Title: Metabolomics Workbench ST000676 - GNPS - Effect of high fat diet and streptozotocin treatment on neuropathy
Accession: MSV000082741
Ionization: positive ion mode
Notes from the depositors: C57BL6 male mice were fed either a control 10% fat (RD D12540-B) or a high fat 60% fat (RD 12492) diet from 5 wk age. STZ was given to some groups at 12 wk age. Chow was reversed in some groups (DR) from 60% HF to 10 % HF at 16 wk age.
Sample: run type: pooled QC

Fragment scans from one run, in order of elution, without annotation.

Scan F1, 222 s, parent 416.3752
    88.114;114
    119.088;67
    120.087;87
    174.146;146
    175.009;70
    247.207;199
    381.332;83
    399.344;169
    416.370;1000

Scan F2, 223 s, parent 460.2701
    119.088;240
    301.133;45
    301.148;45
    302.140;68
    415.202;528
    415.216;317
    425.342;214
    443.415;55
    460.277;1000

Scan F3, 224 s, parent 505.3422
    59.062;117
    115.122;22
    149.023;25
    193.050;29
    338.226;57
    446.377;15
    505.343;1000

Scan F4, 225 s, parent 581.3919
    59.063;477
    301.142;338
    302.145;1000
    303.153;349
    528.479;184
    545.491;608

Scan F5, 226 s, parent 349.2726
    71.064;30
    113.059;8
    254.904;38
    296.910;27
    314.210;42
    331.991;29
    349.271;1000

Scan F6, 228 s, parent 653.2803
    241.188;30
    369.183;22
    375.320;30
    467.143;58
    473.159;25
    524.196;34
    524.217;85
    541.160;27
    580.260;55
    580.293;43
    597.208;47
    635.331;32
    636.281;58
    636.332;1000
    653.279;463

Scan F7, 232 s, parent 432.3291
    111.039;29
    119.088;317
    135.079;90
    135.091;76
    147.061;23
    159.067;117
    281.137;31
    355.266;35
    355.286;210
    415.214;1000
    415.324;76
    415.351;57
    432.328;322

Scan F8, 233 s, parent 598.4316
    405.374;1000
    429.383;25
    447.387;27
    509.361;27
    527.364;21
    527.474;35
    545.380;106
    545.402;35
    545.498;67
    563.409;21
    563.453;21
    563.498;78
    581.281;22
    581.400;132
    581.444;22
    581.513;83
    598.440;604

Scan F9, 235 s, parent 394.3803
    59.062;912
    102.128;43
    115.139;31
    149.021;277
    150.029;389
    151.030;360
    152.030;242
    168.030;56
    168.042;130
    169.037;158
    394.381;1000

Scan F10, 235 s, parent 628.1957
    207.032;45
    223.065;195
    241.072;23
    266.996;203
    281.048;154
    297.082;88
    341.016;143
    355.070;796
    371.102;1000
    389.109;21
    429.087;185
    445.122;301
    577.123;22
    593.160;78
    611.172;32
    628.193;942

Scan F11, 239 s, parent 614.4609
    133.064;14
    177.091;156
    280.236;20
    281.247;43
    299.253;28
    301.142;18
    317.268;26
    317.284;29
    335.126;29
    336.136;25
    413.269;14
    415.034;22
    415.235;34
    489.059;35
    554.293;30
    555.172;47
    555.333;19
    561.512;17
    569.394;25
    579.445;21
    579.488;24
    579.517;20
    597.410;24
    597.430;17
    597.508;37
    597.531;29
    612.520;26
    614.464;1000

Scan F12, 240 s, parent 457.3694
    59.062;18
    173.045;50
    180.978;12
    207.104;62
    219.208;10
    285.169;53
    290.289;13
    303.231;54
    305.237;12
    305.253;16
    316.312;39
    318.348;12
    323.228;38
    333.317;17
    334.310;12
    334.319;66
    351.330;17
    352.332;168
    378.344;31
    380.327;22
    397.292;215
    416.269;22
    416.294;23
    427.266;14
    439.348;10
    440.344;314
    440.384;19
    457.365;1000

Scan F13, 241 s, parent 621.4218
    59.062;52
    184.076;167
    343.220;25
    343.241;38
    413.265;63
    556.258;38
    603.408;40
    621.420;1000

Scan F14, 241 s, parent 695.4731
    163.110;24
    219.173;941
    242.114;70
    404.217;26
    460.272;31
    579.533;59
    580.536;896
    622.382;56
    678.446;471
    678.503;19
    695.470;1000

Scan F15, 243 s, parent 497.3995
    59.062;159
    88.107;10
    104.107;14
    105.113;7
    184.072;74
    185.073;28
    314.272;5
    377.128;79
    413.272;35
    414.275;8
    415.272;144
    429.249;8
    437.190;17
    437.267;6
    437.293;6
    444.390;35
    453.227;9
    453.278;17
    462.413;8
    479.327;44
    479.366;20
    479.407;7
    479.421;7
    480.378;7
    480.402;12
    480.440;7
    495.753;7
    497.392;1000

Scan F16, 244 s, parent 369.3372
    57.072;157
    59.062;128
    85.066;230
    88.116;78
    89.115;118
    266.985;1000
    267.264;272
    286.915;141
    301.160;217
    308.955;73
    308.971;146
    325.007;150
    337.275;76

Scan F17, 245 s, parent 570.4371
    177.091;513
    371.189;36
    371.201;122
    371.222;61
    489.459;84
    489.492;42
    507.488;14
    517.445;29
    535.485;44
    553.477;74
    570.436;1000

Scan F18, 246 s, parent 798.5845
    113.132;20
    149.023;149
    167.032;55
    184.072;57
    261.148;38
    279.160;73
    391.284;1000
    408.310;38
    780.549;377

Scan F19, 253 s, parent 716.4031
    119.086;108
    133.066;14
    199.116;25
    263.144;26
    285.168;41
    395.207;40
    413.234;17
    417.235;30
    431.226;114
    438.195;34
    497.212;48
    539.277;45
    563.288;105
    565.305;341
    699.370;711
    716.402;1000

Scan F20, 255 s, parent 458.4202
    81.069;46
    88.076;72
    88.113;1000
    315.178;362
    398.290;102
    398.314;51
    405.347;51
    423.322;157
    423.401;157
    441.318;374
    458.417;381

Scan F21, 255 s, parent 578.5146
    81.069;29
    263.231;25
    265.974;25
    279.237;38
    280.241;51
    281.241;25
    335.321;28
    367.309;22
    435.343;32
    449.366;64
    525.476;65
    543.487;258
    560.467;72
    561.492;1000
    578.514;643

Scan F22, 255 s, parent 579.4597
    301.143;1000
    544.470;61
    561.495;97
    562.486;152
    579.463;909

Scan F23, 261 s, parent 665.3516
    88.115;13
    119.086;117
    133.065;100
    220.124;8
    235.149;27
    237.163;194
    249.128;14
    251.146;24
    261.112;10
    263.129;9
    279.123;76
    291.123;10
    307.110;11
    307.118;7
    307.129;9
    369.234;9
    411.182;102
    413.200;35
    413.275;16
    429.187;63
    441.193;35
    531.278;46
    545.255;41
    605.187;8
    605.251;11
    605.393;8
    620.296;12
    665.351;1000

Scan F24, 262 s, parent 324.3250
    86.099;14
    149.022;247
    205.084;117
    279.093;13
    279.159;234
    307.205;7
    324.327;1000

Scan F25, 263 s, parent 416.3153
    88.111;69
    88.119;19
    95.047;14
    107.051;39
    109.099;15
    111.043;39
    119.088;52
    133.064;17
    135.080;324
    135.102;13
    147.121;63
    161.136;14
    175.109;15
    191.143;203
    193.122;104
    193.135;31
    247.209;48
    249.188;99
    287.163;258
    304.139;32
    343.227;494
    349.326;48
    381.296;22
    399.273;30
    399.341;100
    399.365;13
    416.320;1000

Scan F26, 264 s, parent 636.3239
    59.062;112
    119.085;21
    184.080;26
    220.079;29
    507.180;22
    563.222;35
    563.244;23
    577.389;35
    619.290;1000
    619.313;278
    636.328;196

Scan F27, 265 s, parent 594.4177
    119.085;260
    263.243;22
    279.231;63
    281.222;30
    405.373;27
    427.275;65
    443.310;84
    457.294;157
    476.223;29
    487.081;39
    534.165;31
    541.460;176
    559.437;32
    559.472;195
    577.386;1000
    577.451;43
    577.498;293
    594.416;977

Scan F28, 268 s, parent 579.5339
    301.141;1000
    544.487;63
    561.485;70
    562.495;166
    579.526;406

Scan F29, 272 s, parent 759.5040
    164.954;43
    177.127;75
    184.071;74
    203.148;24
    219.174;1000
    266.981;226
    281.049;28
    282.055;35
    369.203;32
    397.224;25
    436.331;26
    503.121;56
    518.198;29
    524.280;38
    630.333;63
    637.933;32
    655.366;113
    662.101;43
    662.132;32
    686.377;137
    699.510;55
    701.402;189
    706.416;33
    718.187;163
    741.550;120
    741.589;80
    742.443;200
    742.489;303

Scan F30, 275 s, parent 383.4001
    301.141;744
    309.315;21
    338.337;51
    338.348;55
    365.310;46
    383.401;1000

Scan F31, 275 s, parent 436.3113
    71.088;47
    98.974;24
    149.022;492
    149.045;27
    167.033;31
    167.042;31
    261.042;70
    261.151;80
    279.157;100
    324.073;24
    374.269;78
    374.305;26
    376.290;1000
    377.151;35
    391.286;699
    394.312;36
    418.154;37
    418.172;27
    419.169;707
    419.340;37

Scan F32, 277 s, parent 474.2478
    147.021;90
    148.024;24
    165.031;36
    210.993;25
    229.003;36
    305.035;27
    306.039;23
    361.097;42
    362.101;78
    417.159;259
    418.164;1000

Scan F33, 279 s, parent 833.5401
    163.109;19
    219.173;54
    335.176;25
    417.158;569
    486.226;26
    491.460;17
    495.310;16
    498.221;26
    524.279;17
    542.269;21
    592.266;115
    648.321;77
    686.397;15
    703.420;13
    704.380;114
    760.454;30
    770.498;30
    798.495;19
    815.570;15
    815.603;23
    816.517;31
    816.547;13
    830.890;12
    833.543;1000

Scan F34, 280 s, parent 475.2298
    147.020;66
    148.021;23
    165.029;23
    279.114;20
    306.033;26
    307.037;26
    335.176;40
    361.098;47
    362.104;45
    363.108;74
    417.158;105
    418.161;315
    419.165;1000
    475.227;697

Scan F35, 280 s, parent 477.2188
    147.116;20
    159.080;25
    213.163;26
    215.143;84
    223.052;120
    243.176;33
    271.205;175
    279.114;231
    305.035;145
    335.177;521
    361.096;351
    417.159;1000
    477.216;70

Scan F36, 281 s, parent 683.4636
    454.131;23
    509.185;26
    510.189;94
    511.191;127
    566.251;52
    567.254;140
    621.315;37
    622.314;167
    623.317;1000
    683.464;103

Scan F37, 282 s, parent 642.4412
    385.293;21
    512.186;75
    513.198;110
    569.258;106
    624.316;38
    625.319;1000
    642.444;36

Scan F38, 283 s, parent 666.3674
    335.176;19
    453.123;27
    509.185;114
    565.245;90
    621.310;911
    666.367;1000

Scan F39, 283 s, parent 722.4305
    102.128;195
    509.182;83
    565.247;54
    621.310;1000
    722.424;942

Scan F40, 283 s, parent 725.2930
    622.310;27
    624.320;60
    643.292;1000
    684.237;162
    725.293;518

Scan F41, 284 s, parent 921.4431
    301.141;158
    643.291;1000
    921.435;715

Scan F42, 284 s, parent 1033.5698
    413.265;325
    643.292;566
    1033.558;1000

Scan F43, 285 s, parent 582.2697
    223.055;49
    271.214;52
    279.112;23
    335.175;39
    413.328;55
    431.337;72
    453.119;62
    509.185;222
    547.395;23
    565.249;1000
    565.402;116
    582.268;38

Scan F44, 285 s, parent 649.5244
    86.101;18
    184.073;420
    279.112;16
    453.106;14
    453.126;30
    466.482;14
    509.184;95
    565.248;61
    589.490;12
    621.310;160
    649.528;1000

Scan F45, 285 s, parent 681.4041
    223.052;39
    271.205;51
    279.114;57
    335.178;94
    453.123;91
    509.185;325
    565.248;329
    621.310;1000
    622.317;46

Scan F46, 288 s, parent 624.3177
    223.050;12
    224.054;18
    225.056;8
    272.206;12
    273.215;10
    279.119;8
    280.120;16
    281.121;12
    335.176;7
    336.179;18
    337.182;17
    338.192;5
    399.069;6
    400.071;10
    434.157;6
    435.165;7
    436.169;10
    454.132;11
    455.130;39
    456.129;25
    510.189;27
    511.194;114
    512.195;128
    566.256;13
    567.255;42
    568.259;117
    622.308;10
    624.320;1000

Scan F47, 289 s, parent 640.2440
    336.181;22
    454.127;28
    455.129;33
    510.188;109
    511.193;172
    566.252;61
    567.255;156
    622.314;125
    623.319;1000

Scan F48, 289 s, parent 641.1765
    454.123;23
    455.126;32
    456.134;24
    510.192;48
    511.191;149
    512.197;94
    567.252;83
    568.258;97
    623.319;406
    624.321;1000

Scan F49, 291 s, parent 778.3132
    184.075;111
    643.287;166
    644.284;291
    719.244;341
    719.285;1000
    720.274;572
    737.274;134
    760.489;90
    778.322;274

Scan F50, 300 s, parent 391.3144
    71.087;25
    113.132;27
    149.024;1000
    167.034;146
    261.149;26
    279.158;90

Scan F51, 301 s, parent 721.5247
    100.112;7
    101.109;57
    184.074;24
    185.082;16
    285.242;7
    301.143;7
    339.300;5
    405.225;9
    442.325;9
    443.305;21
    451.218;12
    465.281;6
    538.451;20
    538.476;44
    661.457;24
    661.486;12
    662.437;38
    662.463;57
    719.194;23
    721.520;1000
